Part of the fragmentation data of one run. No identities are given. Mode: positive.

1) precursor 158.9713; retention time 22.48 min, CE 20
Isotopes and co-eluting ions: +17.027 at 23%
55.9336 <100> 56.9414 <55> 70.9547 <48> 84.8726 <7> 124.8422 <7>

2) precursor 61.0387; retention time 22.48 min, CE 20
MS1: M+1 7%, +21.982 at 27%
53.7915 <100>

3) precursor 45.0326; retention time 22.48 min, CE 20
42.3644 <100>

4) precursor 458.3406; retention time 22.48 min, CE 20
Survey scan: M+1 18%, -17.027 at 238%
85.1013 <85> 100.9658 <50> 130.0300 <100> 133.0824 <85> 151.9164 <17> 178.0601 <17> 229.0199 <17> 243.1139 <17> 264.0884 <43> 302.8770 <17> 310.2793 <80> 315.1768 <69> 329.1721 <44> 329.7966 <17> 337.1441 <17> 337.1815 <31> 353.3423 <17> 394.8616 <17> 407.4912 <17> 431.7420 <17> 441.3005 <70>

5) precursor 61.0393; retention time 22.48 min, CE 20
57.4219 <100>

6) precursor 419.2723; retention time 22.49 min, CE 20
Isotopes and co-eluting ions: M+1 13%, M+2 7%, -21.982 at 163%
45.0323 <35> 139.1178 <10> 215.2729 <10> 251.0063 <54> 288.8417 <10> 361.3189 <18> 419.2697 <100>

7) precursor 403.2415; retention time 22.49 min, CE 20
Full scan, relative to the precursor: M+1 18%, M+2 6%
62.9190 <10> 74.0583 <70> 101.8677 <10> 104.9362 <10> 145.9763 <44> 195.9591 <10> 227.0076 <24> 227.1707 <10> 276.8313 <10> 281.0445 <45> 300.3222 <10> 304.7180 <10> 345.9334 <10> 381.1348 <10> 394.2747 <10> 403.2422 <100>

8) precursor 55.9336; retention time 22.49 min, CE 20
45.7353 <3> 50.5228 <3> 55.9341 <100>

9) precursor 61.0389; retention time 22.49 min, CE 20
52.1806 <100>

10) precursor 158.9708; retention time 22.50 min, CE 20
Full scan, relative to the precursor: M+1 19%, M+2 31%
55.0005 <16> 55.9336 <100> 56.9425 <84> 57.9161 <16> 69.0455 <16> 72.9358 <70>

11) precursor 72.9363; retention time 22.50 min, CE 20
54.9690 <9> 55.9351 <100> 72.9344 <48>

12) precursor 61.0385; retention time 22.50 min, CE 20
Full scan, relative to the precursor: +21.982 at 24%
47.0348 <100> 57.7129 <100>

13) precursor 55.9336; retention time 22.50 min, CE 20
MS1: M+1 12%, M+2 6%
42.7335 <7> 44.0400 <7> 55.9337 <100>

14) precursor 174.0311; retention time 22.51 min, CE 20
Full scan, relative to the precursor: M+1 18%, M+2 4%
46.7592 <22> 47.0456 <22> 58.2611 <22> 87.5254 <22> 94.7379 <22> 115.9721 <22> 134.2959 <22> 143.0284 <100>

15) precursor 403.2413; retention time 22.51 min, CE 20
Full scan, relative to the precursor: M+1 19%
46.0653 <38> 100.9055 <17> 199.0648 <8> 297.1357 <8> 301.8276 <8> 303.8187 <8> 388.3611 <8> 400.7236 <8> 403.2411 <100>

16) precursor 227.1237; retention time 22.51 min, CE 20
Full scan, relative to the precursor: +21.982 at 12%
83.0207 <20> 139.0085 <20> 154.9384 <100> 166.9148 <20> 170.8100 <40> 187.9202 <20>

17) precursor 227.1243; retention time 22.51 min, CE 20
44.0129 <53> 45.0355 <100> 57.0701 <73> 65.0334 <12> 120.1336 <12> 132.9732 <12> 153.9066 <12>

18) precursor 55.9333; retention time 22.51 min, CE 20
55.9335 <100>

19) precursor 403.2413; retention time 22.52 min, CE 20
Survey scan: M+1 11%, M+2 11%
81.9558 <8> 138.8362 <8> 180.2142 <8> 225.8813 <12> 306.9254 <23> 323.8643 <19> 331.9121 <25> 371.4033 <8> 387.6738 <8> 403.2404 <100>

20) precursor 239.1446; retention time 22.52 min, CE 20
40.4490 <3> 43.0177 <15> 43.3377 <3> 45.0334 <100> 45.0404 <16> 46.0163 <3> 55.9332 <8> 62.3803 <3> 66.1178 <3> 66.5377 <3> 72.9359 <12> 82.5660 <3> 86.9522 <7> 90.9459 <15> 114.2436 <3> 149.9042 <15> 149.9392 <3> 155.0475 <14> 174.9775 <11> 179.9679 <13> 183.2823 <3> 184.7364 <3> 196.1378 <16> 235.3182 <3>

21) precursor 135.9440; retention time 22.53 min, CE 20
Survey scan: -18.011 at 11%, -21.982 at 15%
51.7524 <26> 55.1556 <26> 56.9417 <100> 65.5363 <26> 69.0677 <35> 72.1981 <29> 73.4361 <26> 74.4226 <26> 79.6642 <26> 96.7526 <26> 118.7560 <26> 129.0443 <26>

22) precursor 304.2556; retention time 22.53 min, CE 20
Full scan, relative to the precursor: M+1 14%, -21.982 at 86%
62.9764 <22> 137.1044 <100> 162.1770 <22> 163.8747 <22> 197.1357 <22> 227.9487 <98> 243.9683 <67> 261.9416 <27> 272.9797 <22> 280.7994 <22> 297.7836 <22>

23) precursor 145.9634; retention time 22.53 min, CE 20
43.0184 <100> 53.0104 <31> 92.1128 <31> 99.9478 <31> 100.0484 <31> 113.8643 <31> 115.9771 <31> 116.9338 <31>

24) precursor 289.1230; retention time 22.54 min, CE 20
56.9629 <60> 57.0698 <100> 100.0987 <19> 113.9716 <19> 160.9507 <98> 183.1098 <92> 191.8097 <19> 261.1808 <45> 261.8309 <19> 272.2518 <55> 279.2686 <19> 289.1228 <47>

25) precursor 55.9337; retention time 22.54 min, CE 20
53.6279 <30> 55.9334 <100>

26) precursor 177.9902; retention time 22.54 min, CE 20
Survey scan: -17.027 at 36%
41.0378 <100> 56.9645 <62> 74.9959 <12> 82.8948 <12> 161.9449 <12>

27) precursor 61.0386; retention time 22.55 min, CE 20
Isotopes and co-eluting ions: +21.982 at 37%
49.5533 <100>

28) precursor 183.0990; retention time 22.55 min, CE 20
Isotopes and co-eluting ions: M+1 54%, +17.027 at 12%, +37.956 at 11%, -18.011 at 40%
85.0957 <100> 95.0809 <100> 114.0019 <100> 150.0585 <100>

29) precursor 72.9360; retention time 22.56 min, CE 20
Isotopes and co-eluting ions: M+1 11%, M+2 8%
55.9337 <100> 55.9567 <47> 56.9336 <46> 69.4326 <9>

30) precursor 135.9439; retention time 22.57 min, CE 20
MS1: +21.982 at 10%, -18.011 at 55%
43.8587 <32> 55.9325 <100> 57.3529 <32> 59.3506 <32> 74.1990 <32> 115.5037 <32> 119.7996 <32> 130.4874 <32>

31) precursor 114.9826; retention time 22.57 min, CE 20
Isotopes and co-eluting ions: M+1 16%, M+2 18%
40.8187 <38> 48.2487 <42> 55.9345 <100> 72.9353 <62> 94.2764 <38> 95.2649 <38>

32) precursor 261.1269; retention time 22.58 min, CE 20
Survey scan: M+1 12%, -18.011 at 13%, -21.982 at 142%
57.0699 <100> 80.0350 <17> 96.8701 <17> 125.8787 <17> 131.9474 <48> 155.0944 <17> 157.9851 <17> 175.9398 <17> 179.1313 <17> 261.1243 <67>

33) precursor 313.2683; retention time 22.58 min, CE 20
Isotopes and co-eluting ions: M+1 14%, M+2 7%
41.0390 <100> 44.0119 <54> 91.1274 <19> 120.9481 <19> 313.2664 <88>

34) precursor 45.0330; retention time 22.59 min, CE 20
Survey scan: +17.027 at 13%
40.1357 <100> 41.5500 <100> 42.3317 <100>

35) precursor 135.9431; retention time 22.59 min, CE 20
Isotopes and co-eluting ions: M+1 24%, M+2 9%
42.7089 <31> 60.0221 <31> 71.3446 <31> 84.6324 <31> 103.5369 <31> 113.8643 <31> 117.6470 <31> 126.9587 <100> 127.6963 <31>

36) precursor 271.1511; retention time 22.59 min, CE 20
53.0375 <14> 55.9337 <31> 67.0542 <42> 133.0312 <8> 136.9884 <47> 150.1394 <8> 150.9346 <81> 170.9428 <25> 182.9001 <38> 185.0144 <37> 191.9903 <54> 206.2242 <8> 254.2427 <100> 258.7273 <8>

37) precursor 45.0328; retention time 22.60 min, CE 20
42.4709 <100>

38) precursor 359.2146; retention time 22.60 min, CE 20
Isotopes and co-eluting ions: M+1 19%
44.9985 <15> 57.0699 <100> 127.8615 <15> 152.9235 <16> 156.8871 <80> 199.1202 <15> 199.2049 <61> 239.0532 <57> 277.8573 <15> 359.2182 <61>

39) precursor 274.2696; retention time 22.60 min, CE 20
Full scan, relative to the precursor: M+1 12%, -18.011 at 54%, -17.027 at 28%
52.0071 <7> 52.9395 <26> 55.9348 <56> 76.9163 <7> 79.9043 <7> 116.9614 <37> 141.9349 <7> 145.1891 <7> 153.1257 <7> 154.9300 <7> 156.9550 <31> 158.9714 <50> 172.0955 <40> 177.8756 <7> 230.9984 <20> 240.7913 <7> 256.2631 <31> 261.9072 <7> 274.2699 <100>

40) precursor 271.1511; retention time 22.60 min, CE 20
45.0355 <85> 46.9766 <15> 55.9478 <63> 80.9374 <15> 90.9010 <69> 130.9746 <97> 160.9086 <78> 163.0227 <15> 168.9429 <56> 190.9489 <93> 193.0307 <15> 227.9458 <100> 240.0066 <15> 254.2489 <53>

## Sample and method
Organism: Homo sapiens
MS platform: Bruker TIMS tof MS
Sample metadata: material: urine; extract: FASP filtrate; chromatography: Reversed phase; Bruker Intensity Solo 1.8 C18-2 (2.1 × 100 mm 1.8 μm 90 Å); sample source: Urine; factor: Metabolite peak Area
Project: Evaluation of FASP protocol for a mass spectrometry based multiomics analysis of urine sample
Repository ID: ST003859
